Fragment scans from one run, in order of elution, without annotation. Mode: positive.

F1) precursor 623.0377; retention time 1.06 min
strong (>30%): 393.9729 455.9887 477.9926 540.0080 558.0194 623.0332
medium (5-30%): 269.9425 274.9373 287.9519 289.9489 290.9319 309.9555 311.9533 331.9574 351.9640 413.9787 415.9744 475.9949

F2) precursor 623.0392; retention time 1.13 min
strong (>30%): 393.9700 475.9893 477.9877 540.0028 558.0151
medium (5-30%): 267.9473 269.9420 274.9349 289.9462 290.9323 309.9541 311.9507 331.9570 351.9620 413.9777 415.9704 455.9852 457.9814

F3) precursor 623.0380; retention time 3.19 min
strong (>30%): 331.9565 393.9716 477.9896 540.0036 558.0143 623.0297
medium (5-30%): 269.9434 287.9493 289.9482 290.9328 309.9558 311.9552 351.9620 413.9764 415.9728 455.9864 475.9925 541.0109

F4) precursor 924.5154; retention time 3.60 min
strong (>30%): 193.0945 267.1775 313.1660 671.3557 689.3658 707.3768 725.3870 743.3997 744.4004
medium (5-30%): 211.1066 303.1266 321.1410 337.1803 653.3423 672.3597 690.3679 708.3822 726.3880

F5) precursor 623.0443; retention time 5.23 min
strong (>30%): 393.9721 475.9931 477.9896 540.0040 558.0162
medium (5-30%): 245.9397 269.9424 274.9403 287.9499 289.9511 290.9303 309.9563 331.9572 349.9652 351.9593 413.9773 415.9737 455.9891

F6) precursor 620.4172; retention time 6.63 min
strong (>30%): 393.9715 477.9890 540.0038
medium (5-30%): 267.9473 269.9475 274.9410 289.9466 290.9316 291.9432 331.9555 349.9658 351.9638 413.9776 415.9701 455.9911 475.9971 541.0107 558.0188

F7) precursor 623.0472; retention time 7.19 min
strong (>30%): 331.9535 393.9673 540.0023 558.0161
medium (5-30%): 245.9405 269.9488 287.9495 289.9482 290.9323 311.2968 311.9471 351.9615 413.9792 415.9719 455.9878 475.9917 477.9906 541.0082

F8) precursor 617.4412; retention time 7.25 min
strong (>30%): 340.3575 393.9671 477.9820 540.0034 558.0159
medium (5-30%): 289.9450 455.9807

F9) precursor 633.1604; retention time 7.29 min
strong (>30%): 631.4343

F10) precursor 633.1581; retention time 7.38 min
strong (>30%): 631.4398 633.1504

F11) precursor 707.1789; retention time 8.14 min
strong (>30%): 707.1724
weak (<5%): 705.4777

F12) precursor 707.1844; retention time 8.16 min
strong (>30%): 705.4898

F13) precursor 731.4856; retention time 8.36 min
strong (>30%): 687.4765 713.4609 714.4641
medium (5-30%): 237.1164 485.3228 629.4005 681.4243 688.4852 699.4391 715.4625

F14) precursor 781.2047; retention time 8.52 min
strong (>30%): 299.0599 355.0667 357.0702 430.0869 779.5220

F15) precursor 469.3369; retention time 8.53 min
strong (>30%): 467.1005
medium (5-30%): 467.3624

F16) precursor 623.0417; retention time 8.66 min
strong (>30%): 287.9481 311.2956 313.1852 340.3601 341.3657 393.9707 455.9854 475.9921 477.9855 540.0018 553.3918 558.0106
medium (5-30%): 248.9849 269.9488 290.9324 331.9524 413.9697 554.3913

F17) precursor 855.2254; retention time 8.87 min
strong (>30%): 855.2054

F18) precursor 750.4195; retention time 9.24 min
strong (>30%): 709.3817 710.3842 711.3808
medium (5-30%): 693.3486 712.3851
weak (<5%): 331.1491 333.0703 387.2117 487.1817 489.1857 653.3153 694.3524 695.3464 696.3581 713.3938

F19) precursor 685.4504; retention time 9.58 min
strong (>30%): 682.5300 683.5353

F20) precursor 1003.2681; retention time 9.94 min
strong (>30%): 355.0740

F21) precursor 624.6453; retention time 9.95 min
strong (>30%): 622.0236
medium (5-30%): 311.2959 340.3563 539.9988 558.0121 623.0254
weak (<5%): 312.2977 329.9573 331.9544 338.3398 341.3636 393.9665 475.9840 477.9822 622.6113

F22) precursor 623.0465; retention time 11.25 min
strong (>30%): 393.9686 475.9890 540.0012 558.0105
medium (5-30%): 267.9444 269.9410 289.9428 290.9290 309.9517 311.9488 329.9555 331.9538 351.9576 413.9706 415.9673 455.9840 477.9863 541.0024

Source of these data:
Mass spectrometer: micrOTOF-Q II
Sample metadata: run type: standard; material: amphotericin B
Title: FiveStrainsEndophActinobLychnop AmpBStd
Keywords: Endophytic actinobacteria, Lychnophora ericoides
Repository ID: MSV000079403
